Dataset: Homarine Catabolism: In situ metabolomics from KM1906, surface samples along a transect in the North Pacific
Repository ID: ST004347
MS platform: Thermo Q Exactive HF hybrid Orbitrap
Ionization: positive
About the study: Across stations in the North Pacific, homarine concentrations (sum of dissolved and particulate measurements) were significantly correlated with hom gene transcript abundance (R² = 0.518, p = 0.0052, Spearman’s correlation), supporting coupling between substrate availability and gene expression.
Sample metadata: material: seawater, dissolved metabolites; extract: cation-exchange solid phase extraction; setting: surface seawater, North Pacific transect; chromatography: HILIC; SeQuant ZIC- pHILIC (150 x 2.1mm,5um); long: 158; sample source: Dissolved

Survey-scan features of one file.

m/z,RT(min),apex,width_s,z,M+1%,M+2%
227.558,12.19,1.5e4,12,-,-,-
96.958,12.21,8.2e4,86,-,-,-
234.918,12.21,8.0e4,52,-,-,-
176.103,12.21,2.2e4,13,-,-,-
191.128,12.21,2.1e4,40,-,-,-
171.960,12.21,2.0e4,92,-,-,-
296.918,12.21,1.6e4,19,-,-,-
168.946,12.22,9.1e4,91,-,-,-
274.910,12.22,2.6e4,30,-,-,-
128.082,12.22,1.9e4,173,-,-,-
457.880,12.22,1.7e4,45,-,-,-
141.051,12.24,4.5e4,218,-,-,-
186.944,12.24,2.4e4,44,-,-,-
476.892,12.24,1.6e4,13,-,-,-
178.009,12.25,1.8e4,17,-,-,-
174.113,12.25,1.8e4,28,-,-,-
105.034,12.25,1.7e4,11,-,-,-
480.863,12.25,1.6e4,8,-,-,-
136.950,12.27,3.4e4,82,-,-,-
134.045,12.27,3.2e4,17,-,-,-
314.886,12.27,2.3e4,50,-,-,-
124.041,12.28,2.6e4,24,-,-,-
130.958,12.28,1.6e4,10,-,-,-
140.021,12.30,3.4e4,137,-,-,-
146.093,12.30,1.8e4,26,-,-,-
360.181,12.32,1.7e4,31,-,-,-
125.096,12.36,1.5e4,12,-,-,-
482.107,12.39,1.6e4,7,-,-,-
142.038,12.41,5.8e4,14,-,-,-
398.124,12.41,4.2e4,15,-,-,-
227.016,12.41,3.0e4,18,-,-,-
208.044,12.41,2.2e4,13,-,-,-
238.107,12.41,1.9e4,13,-,-,-
505.093,12.41,1.9e4,11,-,-,-
114.043,12.41,1.6e4,14,-,-,-
212.165,12.43,1.9e4,41,-,-,-
747.269,12.43,1.8e4,8,-,-,-
415.102,12.43,1.7e4,10,-,-,-
172.097,12.43,1.6e4,52,-,-,-
433.104,12.44,7.3e4,13,-,-,-
460.125,12.44,3.0e4,15,-,-,-
495.116,12.44,2.8e4,11,-,-,-
417.126,12.44,2.5e4,13,-,-,-
455.086,12.44,2.0e4,11,-,-,-
481.120,12.44,2.0e4,15,-,-,-
459.095,12.44,2.0e4,11,-,-,-
673.095,12.44,1.9e4,10,-,-,-
433.134,12.44,1.8e4,15,-,-,-
227.559,12.44,1.7e4,10,-,-,-
116.053,12.44,1.7e4,23,-,-,-
476.165,12.44,1.7e4,12,-,-,-
186.149,12.44,1.6e4,30,-,-,-
60.058,12.46,4.7e4,33,-,-,-
545.111,12.46,3.6e4,14,-,-,-
649.108,12.46,2.5e4,14,-,-,-
629.092,12.46,2.3e4,16,-,-,-
499.076,12.46,1.6e4,8,-,-,-
85.051,12.47,4.8e4,11,-,-,-
378.150,12.47,3.8e4,14,-,-,-
462.124,12.47,2.9e4,17,-,-,-
815.285,12.47,2.7e4,12,-,-,-
77.039,12.47,2.7e4,40,-,-,-
89.042,12.47,2.5e4,16,-,-,-
174.040,12.47,2.1e4,13,-,-,-
751.073,12.47,1.6e4,8,-,-,-
246.099,12.47,1.5e4,20,-,-,-
135.067,12.47,1.5e4,25,-,-,-
726.348,12.49,5.0e4,11,-,-,-
337.153,12.49,4.5e4,14,-,-,-
730.300,12.49,4.0e4,10,-,-,-
96.056,12.49,4.0e4,22,-,-,-
477.105,12.49,3.3e4,14,-,-,-
86.097,12.49,3.1e4,15,-,-,-
374.137,12.49,2.3e4,9,-,-,-
455.124,12.49,2.0e4,16,-,-,-
70.041,12.49,1.8e4,18,-,-,-
115.076,12.49,1.6e4,85,-,-,-
418.160,12.50,2.6e4,17,-,-,-
392.116,12.50,2.3e4,13,-,-,-
381.298,12.50,1.7e4,87,-,-,-
157.097,12.50,1.5e4,11,-,-,-
588.234,12.52,5.5e4,14,-,-,-
400.222,12.52,5.1e4,18,-,-,-
375.139,12.52,4.2e4,16,-,-,-
370.184,12.52,2.6e4,11,-,-,-
315.301,12.52,2.0e4,61,-,-,-
72.045,12.52,1.9e4,77,-,-,-
755.044,12.52,1.8e4,17,-,-,-
97.051,12.52,1.8e4,21,-,-,-
139.050,12.52,1.5e4,13,-,-,-
358.201,12.52,1.5e4,55,-,-,-
188.128,12.52,1.5e4,16,-,-,-
543.162,12.53,4.7e4,12,-,-,-
520.176,12.53,2.2e4,11,-,-,-
107.061,12.53,1.9e4,19,-,-,-
140.107,12.53,1.7e4,12,-,-,-
113.083,12.53,1.5e4,8,-,-,-
176.078,12.53,1.5e4,11,-,-,-
515.163,12.55,3.8e4,11,-,-,-
537.145,12.55,2.4e4,11,-,-,-
